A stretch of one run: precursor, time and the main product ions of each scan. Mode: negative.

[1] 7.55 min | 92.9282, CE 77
#mass	I(rel) [%]
50.953	3
86.728	3
92.928	100

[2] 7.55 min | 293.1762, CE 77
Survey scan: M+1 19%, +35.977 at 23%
#mass	I(rel) [%]
71.014	5
192.117	7
220.147	53
221.155	100
236.106	54
274.881	10

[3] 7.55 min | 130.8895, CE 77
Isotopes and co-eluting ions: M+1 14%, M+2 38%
#mass	I(rel) [%]
62.076	1
79.878	1
87.045	7
100.115	1
130.889	100

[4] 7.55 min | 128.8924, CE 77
#mass	I(rel) [%]
61.222	1
88.653	1
128.892	100

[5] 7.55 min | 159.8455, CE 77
#mass	I(rel) [%]
61.989	22
99.926	6
159.846	100

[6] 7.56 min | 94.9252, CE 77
#mass	I(rel) [%]
65.087	4
76.970	7
81.885	4
85.007	4
94.925	100

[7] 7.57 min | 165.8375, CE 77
#mass	I(rel) [%]
43.902	1
79.958	2
144.814	1
165.838	100

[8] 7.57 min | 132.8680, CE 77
#mass	I(rel) [%]
132.868	100
132.887	23
132.900	4
133.052	19

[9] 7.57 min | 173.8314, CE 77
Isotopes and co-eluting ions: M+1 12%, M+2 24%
#mass	I(rel) [%]
49.224	7
57.677	8
58.135	8
68.536	8
97.422	8
106.293	9
136.864	9
155.947	35
173.832	100

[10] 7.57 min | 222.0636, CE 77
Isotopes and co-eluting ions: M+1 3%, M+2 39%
#mass	I(rel) [%]
66.643	68
76.385	55
111.360	62
185.982	100

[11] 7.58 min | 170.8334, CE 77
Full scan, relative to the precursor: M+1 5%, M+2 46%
#mass	I(rel) [%]
74.897	1
170.834	100

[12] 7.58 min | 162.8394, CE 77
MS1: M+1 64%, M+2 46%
#mass	I(rel) [%]
43.229	77
61.847	86
119.258	79
147.045	100

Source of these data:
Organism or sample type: Escherichia coli
Acquired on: Thermo Orbitrap Exploris 240
Preparation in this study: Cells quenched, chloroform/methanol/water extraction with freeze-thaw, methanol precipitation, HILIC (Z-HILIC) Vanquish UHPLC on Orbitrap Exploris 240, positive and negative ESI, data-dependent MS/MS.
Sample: material: bacterial cell pellet; strain: clinical isolate; dose: 4x MIC; time: 0 h
Project: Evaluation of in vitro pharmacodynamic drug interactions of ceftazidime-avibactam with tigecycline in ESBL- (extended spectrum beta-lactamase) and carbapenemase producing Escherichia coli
